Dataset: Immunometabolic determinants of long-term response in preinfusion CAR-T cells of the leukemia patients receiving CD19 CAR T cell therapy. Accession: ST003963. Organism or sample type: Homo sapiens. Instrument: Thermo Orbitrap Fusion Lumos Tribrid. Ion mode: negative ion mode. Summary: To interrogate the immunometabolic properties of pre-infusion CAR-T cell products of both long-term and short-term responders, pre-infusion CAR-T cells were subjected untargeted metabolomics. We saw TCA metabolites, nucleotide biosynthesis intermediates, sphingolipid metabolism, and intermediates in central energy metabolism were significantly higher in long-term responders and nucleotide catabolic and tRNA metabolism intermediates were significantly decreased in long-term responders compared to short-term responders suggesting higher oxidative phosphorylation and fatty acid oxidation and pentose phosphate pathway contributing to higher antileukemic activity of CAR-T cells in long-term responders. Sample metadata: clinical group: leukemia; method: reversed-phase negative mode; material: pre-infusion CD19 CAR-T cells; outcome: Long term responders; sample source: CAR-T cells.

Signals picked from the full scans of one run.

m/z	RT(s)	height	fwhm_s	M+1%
795.1584	63	1.4e5	3	31
587.1250	63	1.4e5	3	-
115.9211	63	1.3e5	3	-
835.1766	63	1.2e5	3	-
225.8291	63	1.0e5	8	-
202.1151	63	1.0e5	6	-
605.9711	63	9.6e4	3	50
188.8668	63	9.3e4	17	-
527.1032	63	9.0e4	3	-
609.1070	63	8.4e4	3	-
543.9705	63	8.0e4	3	-
211.0021	63	7.9e4	7	-
326.9907	63	7.5e4	5	-
1097.0778	63	7.1e4	2	-
255.8163	63	7.1e4	5	-
208.8117	63	6.5e4	6	-
178.9405	63	6.3e4	5	-
519.1586	63	5.5e4	4	-
319.8125	63	3.0e5	6	-
481.9701	63	2.8e5	4	17
151.0713	63	2.6e5	8	-
457.0309	63	2.6e5	5	24
112.9859	63	2.2e5	3	-
553.0595	63	1.4e5	3	-
121.0448	63	1.3e5	6	-
403.7949	63	1.1e5	10	-
289.0338	63	8.4e4	6	-
111.0203	63	8.1e4	5	-
184.9868	63	6.2e4	10	-
639.1185	63	6.2e4	4	-
725.9307	63	5.7e4	4	-
159.9657	63	5.7e4	3	-
305.9371	63	5.4e4	2	-
383.8092	63	5.2e4	6	-
401.0957	63	5.2e4	3	-
283.8351	63	5.0e4	6	-
134.9014	64	1.1e5	5	-
565.9524	64	9.8e4	6	-
565.0140	64	9.2e4	3	-
576.9899	64	8.4e4	6	-
173.8433	64	2.0e5	8	-
437.0718	64	1.8e5	5	-
211.9969	64	9.0e4	5	-
371.0847	64	8.4e4	5	-
161.8764	64	6.5e4	11	-
449.0014	64	5.5e4	5	-
503.0138	64	5.5e4	3	-
195.8041	65	2.5e5	7	-
181.8398	65	2.0e5	11	-
165.0347	65	2.0e5	3	-
245.0441	65	1.8e5	6	-
348.9722	65	1.2e5	7	-
178.8348	65	9.4e4	8	-
159.8794	65	8.4e4	10	-
197.8266	65	8.3e4	6	-
177.8376	65	7.6e4	8	-
300.0499	65	7.0e4	9	-
503.9526	65	6.4e4	5	-
195.8292	65	5.3e4	5	-
175.8505	65	5.1e4	7	-
199.8025	66	3.8e5	5	-
203.7983	66	3.2e5	12	-
199.7982	66	1.5e5	6	-
199.7958	66	1.3e5	6	-
284.8436	66	9.5e4	9	-
222.8428	66	8.3e4	15	-
297.7346	66	7.5e4	5	-
197.8956	66	6.3e4	15	-
320.7033	66	5.1e4	4	-
197.8010	66	3.1e5	7	-
197.7988	66	2.7e5	11	-
195.8019	66	2.3e5	11	-
316.7087	66	1.7e5	6	-
345.0810	66	1.4e5	4	-
314.7116	66	1.1e5	7	-
341.7946	66	9.1e4	12	-
367.0627	66	6.3e4	4	-
141.8687	66	5.9e4	11	-
195.8231	67	2.6e5	8	-
197.8179	67	2.2e5	8	-
480.1857	67	2.0e5	4	19
195.8211	67	1.7e5	11	-
164.8400	67	1.5e5	10	-
199.8178	67	1.4e5	4	-
523.0791	67	1.4e5	4	-
305.8176	67	1.3e5	14	-
318.7054	67	1.0e5	9	-
337.7532	67	8.7e4	7	-
377.0871	67	8.2e4	7	-
585.0792	67	8.2e4	3	-
388.7619	67	7.6e4	5	-
343.7917	67	7.0e4	10	-
224.8403	67	5.9e4	8	-
295.7374	67	5.5e4	6	-
525.0768	67	5.2e4	3	-
196.8443	67	5.0e4	3	-
117.9292	67	3.8e5	5	-
272.8437	67	1.7e5	8	-
330.8027	67	1.3e5	7	-
195.8260	67	8.3e4	12	-
